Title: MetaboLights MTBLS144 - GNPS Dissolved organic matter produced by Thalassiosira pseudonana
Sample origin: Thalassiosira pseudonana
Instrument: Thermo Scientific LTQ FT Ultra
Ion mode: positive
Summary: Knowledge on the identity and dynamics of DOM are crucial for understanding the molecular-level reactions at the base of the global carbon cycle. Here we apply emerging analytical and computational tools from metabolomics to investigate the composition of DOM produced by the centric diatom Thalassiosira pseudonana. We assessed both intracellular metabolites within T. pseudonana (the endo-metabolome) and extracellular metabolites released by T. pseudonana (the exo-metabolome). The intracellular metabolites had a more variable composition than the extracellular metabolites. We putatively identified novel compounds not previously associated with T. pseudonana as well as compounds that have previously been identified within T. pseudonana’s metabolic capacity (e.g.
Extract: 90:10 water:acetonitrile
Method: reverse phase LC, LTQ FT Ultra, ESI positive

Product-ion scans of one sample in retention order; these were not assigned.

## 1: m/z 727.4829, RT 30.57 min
299.149: 24
492.117: 29
532.252: 17
583.263: 17
590.717: 19
600.971: 26
641.986: 30
657.978: 23
658.944: 17
680.658: 100

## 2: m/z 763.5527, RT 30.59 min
490.964: 35
558.346: 50
568.434: 40
626.563: 100
627.944: 43
647.345: 60
655.373: 71
694.950: 96
716.484: 78
717.172: 57

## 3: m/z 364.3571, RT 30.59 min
135.128: 16
141.994: 16
226.976: 22
247.269: 29
265.325: 35
282.225: 100
283.137: 30
294.290: 11
296.811: 32
308.342: 12

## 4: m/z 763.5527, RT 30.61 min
409.937: 55
540.220: 57
558.895: 51
560.923: 53
626.585: 81
694.510: 45
695.818: 76
705.574: 75
716.641: 56
730.771: 100

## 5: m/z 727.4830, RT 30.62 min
515.202: 25
590.993: 45
591.767: 56
600.635: 92
641.125: 40
658.772: 100
670.055: 92
681.555: 52
682.743: 28
698.938: 30

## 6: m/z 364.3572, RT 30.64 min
121.076: 20
224.204: 27
227.062: 38
265.173: 13
266.267: 16
282.276: 100
283.126: 17
296.918: 37
308.260: 19
364.354: 15

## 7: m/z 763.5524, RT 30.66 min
389.140: 38
473.688: 42
490.798: 43
504.868: 36
595.231: 41
615.688: 35
626.759: 45
627.476: 100
667.967: 36
694.664: 83

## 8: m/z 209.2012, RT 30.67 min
127.147: 100

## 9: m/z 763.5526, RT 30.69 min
398.229: 16
555.995: 30
626.741: 61
647.762: 16
680.961: 20
694.744: 100
695.689: 53
696.560: 20
716.794: 33
729.067: 69

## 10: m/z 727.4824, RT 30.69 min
439.159: 25
566.205: 19
590.800: 43
592.127: 21
599.003: 36
611.776: 42
657.890: 43
658.698: 100
680.936: 19
681.973: 44

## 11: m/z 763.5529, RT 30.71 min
422.926: 30
460.547: 45
510.504: 47
558.565: 57
626.631: 100
676.042: 39
694.106: 78
694.818: 40
695.945: 47
717.550: 31

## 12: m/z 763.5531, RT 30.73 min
340.843: 17
542.890: 18
556.589: 17
626.531: 23
627.149: 100
636.716: 55
678.810: 17
694.585: 68
695.569: 45
716.837: 27

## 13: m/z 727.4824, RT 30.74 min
507.104: 56
590.701: 53
591.842: 55
611.154: 52
641.656: 63
656.477: 47
658.893: 44
660.470: 53
679.911: 100
682.160: 59

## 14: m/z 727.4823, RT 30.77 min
302.172: 35
444.701: 29
533.066: 28
575.474: 46
590.480: 79
591.122: 37
642.436: 68
643.062: 100
658.525: 41
680.746: 39

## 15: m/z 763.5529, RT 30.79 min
490.780: 26
558.893: 41
626.102: 18
626.741: 100
638.058: 18
694.621: 25
695.474: 32
717.120: 38
725.136: 20
729.381: 18

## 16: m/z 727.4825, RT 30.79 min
503.366: 33
558.217: 22
590.293: 33
590.843: 77
600.076: 26
641.370: 72
642.427: 23
658.729: 100
659.695: 28
681.733: 25

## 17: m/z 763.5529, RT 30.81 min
500.840: 24
506.410: 22
626.780: 100
628.086: 32
680.467: 21
694.665: 45
695.783: 26
702.495: 37
704.669: 23
716.238: 35

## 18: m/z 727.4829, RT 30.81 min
362.938: 22
522.691: 26
574.331: 22
590.777: 48
642.824: 22
658.695: 100
660.035: 38
680.616: 77
681.674: 65
690.980: 24

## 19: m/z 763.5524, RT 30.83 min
548.323: 27
558.973: 14
559.989: 16
622.724: 14
626.505: 49
678.637: 33
679.257: 13
694.536: 100
717.221: 14
719.565: 36

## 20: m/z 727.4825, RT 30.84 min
533.805: 44
574.911: 47
591.089: 87
601.788: 52
640.833: 48
644.964: 72
658.476: 100
659.866: 56
666.980: 56
680.905: 57

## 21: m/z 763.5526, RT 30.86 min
610.148: 26
626.526: 59
627.034: 34
627.589: 59
694.246: 22
695.515: 100
696.216: 48
699.705: 34
706.154: 95
717.883: 22

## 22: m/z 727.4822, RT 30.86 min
473.455: 61
496.966: 60
542.771: 39
582.732: 38
590.622: 79
642.615: 40
658.321: 54
658.839: 71
659.820: 54
680.666: 100

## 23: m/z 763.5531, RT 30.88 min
368.289: 21
474.702: 21
577.321: 20
626.555: 56
627.196: 52
636.988: 100
674.955: 20
694.605: 81
695.557: 32
716.977: 27

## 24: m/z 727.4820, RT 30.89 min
472.019: 25
532.514: 20
540.790: 33
559.159: 35
590.494: 99
641.386: 21
644.131: 43
658.095: 24
680.487: 63
681.286: 100

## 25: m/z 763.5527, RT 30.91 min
339.169: 28
491.033: 79
568.486: 32
626.611: 100
637.244: 23
639.163: 26
694.461: 36
695.000: 76
695.728: 79
716.642: 23

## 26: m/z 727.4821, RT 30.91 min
392.235: 19
558.593: 27
578.534: 23
590.742: 100
613.972: 25
641.498: 44
642.035: 20
643.015: 32
658.687: 43
680.627: 54

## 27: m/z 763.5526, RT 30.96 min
466.923: 62
491.755: 62
501.198: 40
524.739: 22
626.094: 100
626.910: 52
694.894: 73
695.483: 50
708.339: 61
716.666: 35

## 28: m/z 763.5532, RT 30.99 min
304.062: 19
480.531: 15
548.399: 18
569.263: 22
578.496: 26
627.608: 29
694.588: 100
695.783: 41
704.371: 16
716.932: 30

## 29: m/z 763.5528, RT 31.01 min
490.832: 47
568.353: 61
583.698: 20
624.709: 20
626.771: 98
642.237: 30
694.553: 91
695.078: 73
704.206: 20
728.132: 100

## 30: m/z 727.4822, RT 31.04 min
485.032: 24
523.998: 28
526.175: 28
590.830: 100
599.834: 27
641.087: 31
642.462: 80
658.418: 88
680.503: 80
690.592: 24
